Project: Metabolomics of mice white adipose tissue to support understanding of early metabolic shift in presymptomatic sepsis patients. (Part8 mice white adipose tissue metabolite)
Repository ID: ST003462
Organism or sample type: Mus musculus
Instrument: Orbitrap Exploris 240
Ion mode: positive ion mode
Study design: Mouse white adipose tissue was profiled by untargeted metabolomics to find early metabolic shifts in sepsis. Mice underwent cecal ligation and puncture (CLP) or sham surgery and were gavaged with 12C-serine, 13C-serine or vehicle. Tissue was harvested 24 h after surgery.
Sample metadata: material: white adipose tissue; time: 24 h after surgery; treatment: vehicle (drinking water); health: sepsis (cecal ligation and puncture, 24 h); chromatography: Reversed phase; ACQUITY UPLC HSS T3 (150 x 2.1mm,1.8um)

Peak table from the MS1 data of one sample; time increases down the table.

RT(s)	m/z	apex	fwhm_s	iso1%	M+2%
575	308.280	5.8e5	5	-	-
575	494.324	3.3e5	3	-	-
575	408.253	1.5e5	10	-	-
575	198.185	8.9e4	42	-	-
575	680.425	7.1e5	4	35	-
575	335.279	6.4e5	4	-	-
575	600.468	5.7e5	4	30	-
575	144.066	7.9e4	4	-	-
576	284.331	5.4e5	7	27	-
576	936.568	5.3e5	8	51	-
576	297.242	1.3e5	57	-	-
576	469.295	1.1e5	30	-	-
577	330.337	6.3e5	4	21	-
577	724.451	4.3e5	4	42	-
577	253.216	2.1e5	5	-	-
577	644.495	1.9e5	5	-	-
577	280.263	1.4e5	5	-	-
577	411.262	1.2e5	5	-	-
577	298.310	8.0e4	6	-	-
577	255.158	7.4e4	9	-	-
577	892.542	8.0e5	9	53	16
577	433.274	3.6e5	9	57	-
577	320.243	2.1e5	5	-	-
577	250.178	2.1e5	8	-	-
577	341.172	2.0e5	5	-	-
577	579.427	1.4e5	14	96	-
577	298.274	1.4e5	7	-	-
577	370.331	9.1e4	3	-	-
578	298.347	1.1e5	7	-	-
579	241.216	2.1e5	6	-	-
579	768.478	1.6e5	3	-	-
579	131.070	8.1e4	7	-	-
579	354.270	6.8e4	4	-	-
579	387.274	2.3e5	5	-	-
579	512.795	9.3e4	5	-	-
579	441.298	9.3e4	4	-	-
579	688.521	8.9e4	3	-	-
580	375.290	4.8e5	4	42	-
580	395.277	2.3e5	4	-	-
580	366.777	1.3e5	3	-	-
581	318.264	6.6e5	7	-	-
581	496.306	2.5e5	11	49	-
581	325.178	2.2e5	7	-	-
581	443.240	1.1e5	5	-	-
581	143.107	7.4e4	11	-	-
581	231.159	8.5e5	5	14	-
581	397.304	4.2e5	5	57	-
581	227.164	2.6e5	9	-	-
581	139.112	2.2e5	5	-	-
581	199.133	1.6e5	5	-	-
581	332.279	1.5e5	5	-	-
581	115.038	1.4e5	12	-	-
581	121.101	1.3e5	18	-	-
581	557.915	9.2e4	11	-	-
581	197.153	8.7e4	9	-	-
581	237.185	8.2e4	22	-	-
582	585.361	2.0e5	10	-	-
582	452.280	1.9e5	10	-	-
582	301.216	1.4e5	3	-	-
582	183.138	9.7e4	16	-	-
582	285.298	8.1e4	20	-	-
582	253.180	7.3e4	3	-	-
583	593.442	2.8e5	16	69	-
583	419.818	1.5e5	3	69	-
583	541.335	1.4e5	8	-	-
583	295.225	9.6e4	5	-	-
583	628.384	7.6e5	9	41	11
583	441.330	2.2e5	3	-	-
583	70.065	8.3e4	20	-	-
583	287.149	8.0e4	16	-	-
583	526.432	7.8e4	17	-	-
583	67.054	7.4e4	14	-	-
584	310.208	3.2e5	7	-	-
584	177.112	1.9e5	5	-	-
584	123.092	1.2e5	218	-	-
584	491.309	1.2e5	26	-	-
584	438.379	1.0e5	24	-	-
584	135.117	7.8e4	26	-	-
584	440.267	6.9e4	12	-	-
585	584.358	4.8e5	10	-	-
585	70.073	1.1e5	17	-	-
585	463.343	1.0e5	3	-	-
585	99.080	1.0e5	74	-	-
585	535.335	9.6e4	14	-	-
585	291.195	8.9e4	41	-	-
585	297.279	8.4e4	18	-	-
585	783.573	7.7e4	8	-	-
585	449.318	5.9e5	4	25	-
585	372.347	4.3e5	4	-	-
585	540.332	3.8e5	9	-	-
585	391.314	3.0e5	4	-	-
585	394.329	2.1e5	3	-	-
585	465.292	1.5e5	3	-	-
585	467.875	8.1e4	14	-	-
585	517.779	7.6e4	18	-	-
586	557.414	1.6e5	11	-	-
586	600.698	8.4e4	12	-	-
586	354.270	7.6e4	15	-	-
586	551.346	7.3e4	6	-	-
586	172.170	7.2e4	19	-	-
